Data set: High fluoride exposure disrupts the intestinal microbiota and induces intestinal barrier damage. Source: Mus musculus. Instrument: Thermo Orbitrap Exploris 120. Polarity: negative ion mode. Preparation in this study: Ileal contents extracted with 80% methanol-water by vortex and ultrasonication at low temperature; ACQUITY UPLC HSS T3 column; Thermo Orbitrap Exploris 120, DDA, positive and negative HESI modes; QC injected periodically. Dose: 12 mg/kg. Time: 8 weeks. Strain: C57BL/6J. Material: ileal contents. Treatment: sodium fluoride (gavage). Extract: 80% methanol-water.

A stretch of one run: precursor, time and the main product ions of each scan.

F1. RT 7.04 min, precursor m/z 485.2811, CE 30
++++ (over 50%): m/z 485.282
+ (up to 4%): m/z 53.921, 100.934, 101.934, 102.931, 110.084, 118.155, 356.330

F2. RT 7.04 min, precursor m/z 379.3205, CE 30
++++ (over 50%): m/z 379.320
+++ (15 to 50%): m/z 333.228
++ (4 to 15%): m/z 99.926, 116.928, 275.149, 333.312
+ (up to 4%): m/z 84.939, 100.933, 116.071, 225.221, 317.157, 333.176, 334.228, 335.168, 343.135, 361.148

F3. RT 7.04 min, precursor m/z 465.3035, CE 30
++++ (over 50%): m/z 465.303
++ (4 to 15%): m/z 96.960

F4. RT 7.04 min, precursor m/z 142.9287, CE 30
++++ (over 50%): m/z 98.939
+ (up to 4%): m/z 142.928

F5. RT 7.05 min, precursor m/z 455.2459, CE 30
++++ (over 50%): m/z 100.933

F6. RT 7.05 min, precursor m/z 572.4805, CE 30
++++ (over 50%): m/z 128.010
+++ (15 to 50%): m/z 61.085, 100.934, 144.923

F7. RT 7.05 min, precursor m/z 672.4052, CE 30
++++ (over 50%): m/z 116.928, 134.894
++ (4 to 15%): m/z 100.934, 117.929, 255.232, 392.209, 398.185, 626.434, 626.565, 640.848

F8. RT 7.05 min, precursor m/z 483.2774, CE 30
++++ (over 50%): m/z 100.933, 483.275
+++ (15 to 50%): m/z 255.232
++ (4 to 15%): m/z 101.933
+ (up to 4%): m/z 102.932, 116.928, 127.870, 415.321

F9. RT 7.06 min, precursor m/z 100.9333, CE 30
++++ (over 50%): m/z 100.933
+ (up to 4%): m/z 99.926

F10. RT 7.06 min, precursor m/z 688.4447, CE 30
++++ (over 50%): m/z 116.928
+ (up to 4%): m/z 117.929

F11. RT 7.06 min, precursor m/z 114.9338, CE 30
++++ (over 50%): m/z 114.934
++ (4 to 15%): m/z 99.926
+ (up to 4%): m/z 41.998, 45.973, 47.002, 71.014, 97.931

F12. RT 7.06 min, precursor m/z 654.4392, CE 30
++++ (over 50%): m/z 116.928
+ (up to 4%): m/z 117.929

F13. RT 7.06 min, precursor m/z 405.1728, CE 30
++++ (over 50%): m/z 99.926, 116.928, 405.172
+++ (15 to 50%): m/z 84.938, 100.934, 369.151, 387.161
++ (4 to 15%): m/z 127.958, 253.054, 294.054, 343.172, 361.184

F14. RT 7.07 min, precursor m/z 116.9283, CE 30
++++ (over 50%): m/z 116.928
+ (up to 4%): m/z 99.926

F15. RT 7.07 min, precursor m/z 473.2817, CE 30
++++ (over 50%): m/z 473.282
++ (4 to 15%): m/z 52.588
+ (up to 4%): m/z 227.302, 405.266

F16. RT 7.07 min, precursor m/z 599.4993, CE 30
++++ (over 50%): m/z 553.501
+++ (15 to 50%): m/z 342.301, 554.515
++ (4 to 15%): m/z 217.067, 552.491

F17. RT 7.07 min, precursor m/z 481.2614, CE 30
++++ (over 50%): m/z 100.933
++ (4 to 15%): m/z 283.263, 284.267
+ (up to 4%): m/z 98.939, 101.933

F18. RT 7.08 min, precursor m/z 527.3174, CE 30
++++ (over 50%): m/z 433.261
+++ (15 to 50%): m/z 527.318
++ (4 to 15%): m/z 80.965, 100.933, 108.920, 134.894, 144.923, 472.145
+ (up to 4%): m/z 89.032

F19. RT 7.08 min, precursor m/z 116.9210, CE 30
++++ (over 50%): m/z 99.926

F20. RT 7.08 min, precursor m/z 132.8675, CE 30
++++ (over 50%): m/z 115.920
+++ (15 to 50%): m/z 100.933, 132.868

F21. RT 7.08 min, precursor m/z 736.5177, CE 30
++++ (over 50%): m/z 736.515
+ (up to 4%): m/z 116.928, 200.858

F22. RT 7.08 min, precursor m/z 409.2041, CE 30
++++ (over 50%): m/z 409.204
+++ (15 to 50%): m/z 116.928, 351.167
++ (4 to 15%): m/z 84.939, 99.926, 100.933, 152.996, 347.204, 350.169, 365.214, 391.196, 393.213
+ (up to 4%): m/z 169.189, 349.167, 365.340, 373.177, 392.213

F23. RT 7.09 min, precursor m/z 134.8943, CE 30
++++ (over 50%): m/z 134.894
+ (up to 4%): m/z 134.866, 134.922

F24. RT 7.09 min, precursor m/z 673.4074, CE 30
++++ (over 50%): m/z 116.928, 134.894
+++ (15 to 50%): m/z 135.895, 136.891, 255.233, 626.568
++ (4 to 15%): m/z 117.929, 152.996, 281.248, 547.632

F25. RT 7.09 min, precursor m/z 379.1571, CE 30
++++ (over 50%): m/z 333.228, 333.314
+++ (15 to 50%): m/z 116.928, 379.157
++ (4 to 15%): m/z 84.939, 99.926, 100.933, 225.222, 275.149, 335.168
+ (up to 4%): m/z 317.157, 343.135, 361.147

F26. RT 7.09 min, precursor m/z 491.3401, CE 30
++++ (over 50%): m/z 435.261
+++ (15 to 50%): m/z 434.264
+ (up to 4%): m/z 436.262

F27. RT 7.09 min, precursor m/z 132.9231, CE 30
++++ (over 50%): m/z 115.920
+++ (15 to 50%): m/z 100.933, 132.923
+ (up to 4%): m/z 116.920

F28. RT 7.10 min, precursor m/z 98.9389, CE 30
++++ (over 50%): m/z 98.939
+ (up to 4%): m/z 97.931

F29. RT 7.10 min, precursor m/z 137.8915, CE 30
++++ (over 50%): m/z 137.891
++ (4 to 15%): m/z 136.891
+ (up to 4%): m/z 136.918, 138.019

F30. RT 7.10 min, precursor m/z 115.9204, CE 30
++++ (over 50%): m/z 115.920
+ (up to 4%): m/z 99.926

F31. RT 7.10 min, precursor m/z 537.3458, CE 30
++++ (over 50%): m/z 433.262
+++ (15 to 50%): m/z 237.222, 280.264, 281.268
++ (4 to 15%): m/z 100.934, 127.924, 238.225, 254.249, 255.233, 263.237, 296.259, 433.338, 434.264, 504.475, 505.477, 506.492, 507.497
+ (up to 4%): m/z 116.928, 144.923, 268.263, 297.262, 455.316, 488.482, 489.482

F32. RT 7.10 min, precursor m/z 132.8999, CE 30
++++ (over 50%): m/z 115.920, 132.900
+++ (15 to 50%): m/z 100.933
+ (up to 4%): m/z 116.920

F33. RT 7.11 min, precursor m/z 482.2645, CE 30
++++ (over 50%): m/z 100.933
+++ (15 to 50%): m/z 101.934
+ (up to 4%): m/z 98.939

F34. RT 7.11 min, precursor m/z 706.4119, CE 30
++++ (over 50%): m/z 134.894
++ (4 to 15%): m/z 116.929
+ (up to 4%): m/z 128.010, 255.232

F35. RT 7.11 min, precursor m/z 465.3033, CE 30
++++ (over 50%): m/z 465.303
++ (4 to 15%): m/z 96.960

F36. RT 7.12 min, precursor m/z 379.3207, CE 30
++++ (over 50%): m/z 379.320
+++ (15 to 50%): m/z 333.228
++ (4 to 15%): m/z 116.928, 333.313
+ (up to 4%): m/z 84.938, 99.926, 100.933, 225.222, 275.150, 317.155, 333.176, 334.229, 335.170, 361.145

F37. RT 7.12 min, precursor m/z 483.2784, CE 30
++++ (over 50%): m/z 100.933
++ (4 to 15%): m/z 101.934, 102.931, 255.233, 483.277

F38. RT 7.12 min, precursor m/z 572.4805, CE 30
++++ (over 50%): m/z 80.965, 271.226, 272.230, 314.268, 315.273, 327.271, 526.486
+++ (15 to 50%): m/z 100.933, 112.937, 116.928, 225.220, 226.225, 255.233, 267.233, 268.234, 270.242, 273.233, 279.236, 282.241, 297.277, 311.859, 316.278, 326.270, 328.276, 522.354, 536.504, 555.225
++ (4 to 15%): m/z 169.035

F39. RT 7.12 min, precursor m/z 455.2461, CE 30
++++ (over 50%): m/z 100.933

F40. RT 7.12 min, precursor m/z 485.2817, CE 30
++++ (over 50%): m/z 485.282
++ (4 to 15%): m/z 100.933, 101.933, 102.931
+ (up to 4%): m/z 53.921, 86.938, 88.934, 363.689

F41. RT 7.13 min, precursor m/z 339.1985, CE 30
++++ (over 50%): m/z 339.198
+ (up to 4%): m/z 163.113, 271.228

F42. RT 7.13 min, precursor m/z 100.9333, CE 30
++++ (over 50%): m/z 100.933
+ (up to 4%): m/z 99.926

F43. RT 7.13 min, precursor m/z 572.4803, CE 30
++++ (over 50%): m/z 279.233, 311.223
+++ (15 to 50%): m/z 101.024, 128.010, 144.924, 221.090, 260.143

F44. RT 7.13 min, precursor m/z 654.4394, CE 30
++++ (over 50%): m/z 116.928
+ (up to 4%): m/z 355.320

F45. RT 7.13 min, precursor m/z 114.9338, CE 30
++++ (over 50%): m/z 114.934
++ (4 to 15%): m/z 99.925
+ (up to 4%): m/z 41.998, 71.014, 97.931, 102.112

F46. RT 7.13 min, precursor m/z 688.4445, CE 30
++++ (over 50%): m/z 116.928
+ (up to 4%): m/z 134.894, 168.043, 569.456, 652.572, 670.555

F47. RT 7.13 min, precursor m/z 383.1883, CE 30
++++ (over 50%): m/z 337.347
+++ (15 to 50%): m/z 336.335, 383.189
++ (4 to 15%): m/z 116.928, 339.200

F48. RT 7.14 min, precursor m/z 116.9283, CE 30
++++ (over 50%): m/z 116.928
+ (up to 4%): m/z 99.926

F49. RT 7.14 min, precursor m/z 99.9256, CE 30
++++ (over 50%): m/z 99.926
+ (up to 4%): m/z 83.931

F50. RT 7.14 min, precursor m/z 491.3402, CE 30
++++ (over 50%): m/z 435.261
+++ (15 to 50%): m/z 434.264
+ (up to 4%): m/z 436.263

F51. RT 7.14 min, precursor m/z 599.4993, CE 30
++++ (over 50%): m/z 128.010, 553.504
+++ (15 to 50%): m/z 168.085, 478.989, 527.580
